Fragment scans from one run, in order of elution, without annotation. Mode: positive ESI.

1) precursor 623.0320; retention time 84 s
- Strong [over 50%]: 623.033, 540.006
- Medium [15 to 50%]: 558.018, 477.990
- Weak [up to 15%]: 475.992, 455.985, 415.973, 413.978, 393.969, 331.951

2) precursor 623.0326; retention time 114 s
- Strong [over 50%]: 623.031, 540.008
- Medium [15 to 50%]: 558.016, 477.989, 475.991, 393.972
- Weak [up to 15%]: 541.013, 455.982, 415.973, 413.977

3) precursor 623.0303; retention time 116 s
- Strong [over 50%]: 623.031, 540.005
- Medium [15 to 50%]: 558.014, 477.988, 455.987, 393.973
- Weak [up to 15%]: 541.010, 475.994, 415.971, 413.973

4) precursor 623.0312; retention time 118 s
- Strong [over 50%]: 623.032, 540.006
- Medium [15 to 50%]: 558.016, 477.991, 475.995, 455.988
- Weak [up to 15%]: 415.970, 413.975, 393.968, 331.953

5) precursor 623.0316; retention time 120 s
- Strong [over 50%]: 623.031, 540.008
- Medium [15 to 50%]: 558.016, 477.991, 475.994, 455.987
- Weak [up to 15%]: 415.975, 413.976, 393.969, 331.951

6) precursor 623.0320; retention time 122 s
- Strong [over 50%]: 623.032, 540.006
- Medium [15 to 50%]: 558.017, 477.989, 475.992, 393.973
- Weak [up to 15%]: 541.010, 455.988, 415.974, 413.977

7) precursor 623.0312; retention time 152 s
- Strong [over 50%]: 623.033, 540.004
- Medium [15 to 50%]: 558.017, 477.989, 475.994, 455.986, 393.970
- Weak [up to 15%]: 415.972, 413.974, 331.949

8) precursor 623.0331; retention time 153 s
- Strong [over 50%]: 623.033, 540.007
- Medium [15 to 50%]: 558.016, 477.989, 475.993, 393.970
- Weak [up to 15%]: 541.011, 455.987, 415.972, 413.976

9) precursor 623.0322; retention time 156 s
- Strong [over 50%]: 623.033, 540.006
- Medium [15 to 50%]: 558.017, 477.987
- Weak [up to 15%]: 541.009, 475.991, 455.987, 415.975, 413.976, 393.970

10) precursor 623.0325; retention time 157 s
- Strong [over 50%]: 623.033, 540.005
- Medium [15 to 50%]: 558.018, 477.989, 455.984
- Weak [up to 15%]: 540.997, 475.994, 415.973, 413.981, 393.971

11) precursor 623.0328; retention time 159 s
- Strong [over 50%]: 623.033, 540.005
- Medium [15 to 50%]: 558.017, 477.988, 475.989, 455.990, 393.970
- Weak [up to 15%]: 541.005, 415.976, 413.977

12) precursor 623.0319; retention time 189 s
- Strong [over 50%]: 623.033, 540.006
- Medium [15 to 50%]: 558.017, 477.988, 475.992, 455.988, 393.970
- Weak [up to 15%]: 415.968, 413.980, 331.956

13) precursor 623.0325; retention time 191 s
- Strong [over 50%]: 623.032, 540.009
- Medium [15 to 50%]: 558.014, 477.988, 475.994, 393.974
- Weak [up to 15%]: 541.006, 455.986, 413.977, 269.938

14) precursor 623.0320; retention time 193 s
- Strong [over 50%]: 623.032, 540.006
- Medium [15 to 50%]: 558.013, 477.992, 455.991, 393.971
- Weak [up to 15%]: 475.994, 415.969, 413.976, 351.960

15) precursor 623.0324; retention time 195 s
- Strong [over 50%]: 623.032, 540.007
- Medium [15 to 50%]: 558.017, 477.990, 475.996, 393.971
- Weak [up to 15%]: 541.013, 455.986, 415.973, 351.960

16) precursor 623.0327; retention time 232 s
- Strong [over 50%]: 623.031, 540.005
- Medium [15 to 50%]: 558.017, 477.988, 475.992, 455.985, 393.969
- Weak [up to 15%]: 415.975, 197.076, 123.040

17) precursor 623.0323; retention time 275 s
- Strong [over 50%]: 623.030, 540.008
- Medium [15 to 50%]: 558.011, 477.992, 475.992, 455.988, 393.969, 237.109
- Weak [up to 15%]: 415.972, 291.941

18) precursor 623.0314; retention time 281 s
- Strong [over 50%]: 623.034, 540.006
- Medium [15 to 50%]: 558.019, 477.991, 475.992, 393.969
- Weak [up to 15%]: 455.991, 415.973, 413.979, 323.150

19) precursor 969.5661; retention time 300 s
- Strong [over 50%]: 774.452, 511.287
- Medium [15 to 50%]: 908.520, 823.468, 775.455, 725.402, 724.400, 426.235, 367.232, 282.182

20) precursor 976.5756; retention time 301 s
- Strong [over 50%]: 774.451, 511.288
- Medium [15 to 50%]: 922.536, 837.479, 796.439, 775.457, 724.398, 426.232, 367.234, 282.182

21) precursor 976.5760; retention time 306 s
- Strong [over 50%]: 789.465, 788.469, 724.402, 511.287, 426.235
- Medium [15 to 50%]: 909.525, 908.523, 725.401, 381.250, 282.179

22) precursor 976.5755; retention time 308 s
- Strong [over 50%]: 774.451
- Medium [15 to 50%]: 923.538, 922.537, 775.454, 738.414, 724.400, 525.302, 511.287, 440.251, 282.181

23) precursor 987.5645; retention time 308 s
- Strong [over 50%]: 796.432, 774.450, 525.302
- Medium [15 to 50%]: 922.536, 797.436, 775.454, 738.416, 526.306, 440.251, 355.198

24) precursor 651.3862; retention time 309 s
- Strong [over 50%]: 355.197, 299.172, 284.160, 282.182
- Medium [15 to 50%]: 483.295, 440.250, 367.236, 341.182, 199.108, 197.127

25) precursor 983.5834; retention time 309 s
- Strong [over 50%]: 774.451, 525.303
- Medium [15 to 50%]: 936.552, 796.433, 775.451, 739.418, 738.412, 440.250, 367.231, 355.198

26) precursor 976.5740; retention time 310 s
- Strong [over 50%]: 774.453, 738.412
- Medium [15 to 50%]: 922.533, 837.483, 775.457, 724.406, 525.303, 440.251, 355.193, 282.180

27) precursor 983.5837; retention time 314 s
- Strong [over 50%]: 788.467
- Medium [15 to 50%]: 923.539, 922.536, 789.469, 738.411, 525.303, 509.307, 440.249, 381.250, 282.181

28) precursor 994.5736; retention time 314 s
- Strong [over 50%]: 810.449, 525.302
- Medium [15 to 50%]: 923.540, 922.535, 811.458, 789.474, 788.473, 738.415, 440.248, 355.198

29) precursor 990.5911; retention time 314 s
- Strong [over 50%]: 788.466, 525.302
- Medium [15 to 50%]: 937.554, 936.550, 810.447, 789.474, 739.412, 738.418, 440.251, 355.196

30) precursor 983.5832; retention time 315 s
- Strong [over 50%]: 774.451
- Medium [15 to 50%]: 937.553, 936.550, 775.453, 738.414, 525.303, 440.250, 367.233, 355.199
- Weak [up to 15%]: 851.499

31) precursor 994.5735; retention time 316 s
- Strong [over 50%]: 796.433, 525.302
- Medium [15 to 50%]: 936.553, 797.435, 774.452, 738.415, 526.308, 440.249
- Weak [up to 15%]: 739.415, 355.198

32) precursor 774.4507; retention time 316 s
- Strong [over 50%]: 774.452, 282.181
- Medium [15 to 50%]: 495.293, 367.233, 197.129
- Weak [up to 15%]: 623.350, 408.223, 283.185, 169.133, 123.042

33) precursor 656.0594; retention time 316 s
- Strong [over 50%]: 440.250, 355.200, 284.160, 282.181
- Medium [15 to 50%]: 525.307, 495.291, 367.233, 299.171, 256.166, 197.127

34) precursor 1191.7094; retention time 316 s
- Strong [over 50%]: 738.416, 525.303, 440.251
- Medium [15 to 50%]: 937.554, 936.548, 851.495, 739.419, 526.305
- Weak [up to 15%]: 1191.707, 355.198

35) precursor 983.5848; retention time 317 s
- Strong [over 50%]: 774.451, 525.305
- Medium [15 to 50%]: 936.556, 776.462, 775.455, 739.419, 738.416, 440.253, 367.232, 282.181

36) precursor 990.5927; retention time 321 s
- Strong [over 50%]: 788.467, 525.303
- Medium [15 to 50%]: 937.552, 936.553, 789.470, 739.418, 738.415, 440.251, 381.250, 282.182

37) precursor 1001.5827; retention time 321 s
- Strong [over 50%]: 810.451, 525.305
- Medium [15 to 50%]: 937.556, 936.551, 811.452, 788.467, 738.413, 526.308, 440.253, 355.198

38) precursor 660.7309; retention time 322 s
- Strong [over 50%]: 355.198, 284.161
- Medium [15 to 50%]: 525.301, 441.258, 440.251, 412.255, 381.250, 282.182, 256.166, 197.128

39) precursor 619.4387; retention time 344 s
- Strong [over 50%]: 619.440
- Weak [up to 15%]: 558.017, 540.003, 477.990, 475.991, 237.108, 209.078, 197.080, 181.083, 123.042

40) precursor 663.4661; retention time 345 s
- Strong [over 50%]: 663.467
- Medium [15 to 50%]: 251.126, 195.099
- Weak [up to 15%]: 661.433, 255.121, 221.117, 209.077, 207.100, 137.057, 123.040

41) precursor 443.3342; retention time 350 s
- Strong [over 50%]: 443.334
- Weak [up to 15%]: 255.086, 237.110, 223.096, 209.077, 181.082, 137.053, 123.041, 121.062, 111.080

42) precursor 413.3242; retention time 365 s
- Strong [over 50%]: 413.324
- Medium [15 to 50%]: 255.122, 209.079
- Weak [up to 15%]: 267.120, 223.093, 211.093, 169.085, 125.022, 123.041, 95.088

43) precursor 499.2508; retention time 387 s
- Strong [over 50%]: 251.125, 237.112, 181.082, 123.040
- Medium [15 to 50%]: 499.250, 295.153, 255.119, 195.098, 193.082, 137.058

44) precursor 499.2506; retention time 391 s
- Strong [over 50%]: 181.085, 123.040
- Medium [15 to 50%]: 295.152, 269.133, 255.120, 251.126, 237.110, 209.078, 195.098, 137.057

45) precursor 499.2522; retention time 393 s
- Strong [over 50%]: 267.121, 237.110, 223.094, 195.099, 181.084, 137.056, 123.039
- Medium [15 to 50%]: 255.120, 253.104, 209.077

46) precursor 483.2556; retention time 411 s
- Strong [over 50%]: 481.284, 209.077, 181.084, 123.042
- Medium [15 to 50%]: 483.257, 251.127, 237.110, 223.094, 195.099, 137.057

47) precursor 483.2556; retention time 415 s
- Strong [over 50%]: 483.256, 295.154, 237.111, 209.078, 181.083, 137.055, 123.041
- Medium [15 to 50%]: 481.281, 235.133, 195.098

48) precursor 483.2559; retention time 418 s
- Strong [over 50%]: 237.109, 223.095, 195.099, 193.082, 181.082, 123.041
- Medium [15 to 50%]: 483.260, 209.077, 197.081, 179.069

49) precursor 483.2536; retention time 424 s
- Strong [over 50%]: 181.081, 123.041
- Medium [15 to 50%]: 481.242, 295.152, 237.109, 223.093, 221.115, 209.077, 137.057, 121.062

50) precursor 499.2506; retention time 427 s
- Strong [over 50%]: 255.121, 237.110, 181.082, 137.057, 123.040
- Medium [15 to 50%]: 497.238, 223.093, 209.079, 197.077, 121.062

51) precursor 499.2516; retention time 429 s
- Strong [over 50%]: 499.250, 255.121, 251.123, 237.108, 195.098, 193.083, 181.083, 137.057, 123.041
- Medium [15 to 50%]: 209.078

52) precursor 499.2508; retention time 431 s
- Strong [over 50%]: 181.082, 123.041
- Medium [15 to 50%]: 295.153, 255.119, 237.110, 223.094, 209.080, 195.098, 193.082, 137.056

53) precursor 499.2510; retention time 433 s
- Strong [over 50%]: 255.120, 237.110, 209.077, 181.083, 123.041
- Medium [15 to 50%]: 295.153, 251.124, 193.084, 179.068, 137.057

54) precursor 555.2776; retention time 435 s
- Strong [over 50%]: 181.082, 123.041
- Medium [15 to 50%]: 295.152, 267.120, 251.126, 237.112, 209.078, 195.098, 137.057, 121.062

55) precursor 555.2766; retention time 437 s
- Strong [over 50%]: 181.083, 137.057, 123.041
- Medium [15 to 50%]: 311.142, 295.151, 267.120, 251.121, 237.108, 209.079, 195.099

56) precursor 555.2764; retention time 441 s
- Strong [over 50%]: 237.109, 181.082, 123.041
- Medium [15 to 50%]: 311.147, 295.114, 209.080, 197.078, 195.099, 179.068, 137.057

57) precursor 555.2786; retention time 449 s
- Strong [over 50%]: 237.110, 181.083, 123.040
- Medium [15 to 50%]: 311.148, 295.118, 253.104, 251.125, 209.078, 197.078, 195.099

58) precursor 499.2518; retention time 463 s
- Strong [over 50%]: 181.084, 123.041
- Medium [15 to 50%]: 311.146, 255.121, 251.127, 237.107, 209.076, 195.101, 179.070, 137.059

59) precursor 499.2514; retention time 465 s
- Strong [over 50%]: 255.119, 237.110, 197.079, 181.083, 123.040
- Medium [15 to 50%]: 253.106, 223.095, 209.079, 195.101, 137.057

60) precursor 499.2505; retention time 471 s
- Strong [over 50%]: 237.108, 195.097, 181.084, 123.042
- Medium [15 to 50%]: 255.121, 251.124, 209.076, 197.078, 193.084, 137.055

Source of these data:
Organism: TricholomaMatsutake
Instrument: impact HD
Preparation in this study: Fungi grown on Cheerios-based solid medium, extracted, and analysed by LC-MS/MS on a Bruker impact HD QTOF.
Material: fungal culture extract
Medium: Cheerios-based medium
Data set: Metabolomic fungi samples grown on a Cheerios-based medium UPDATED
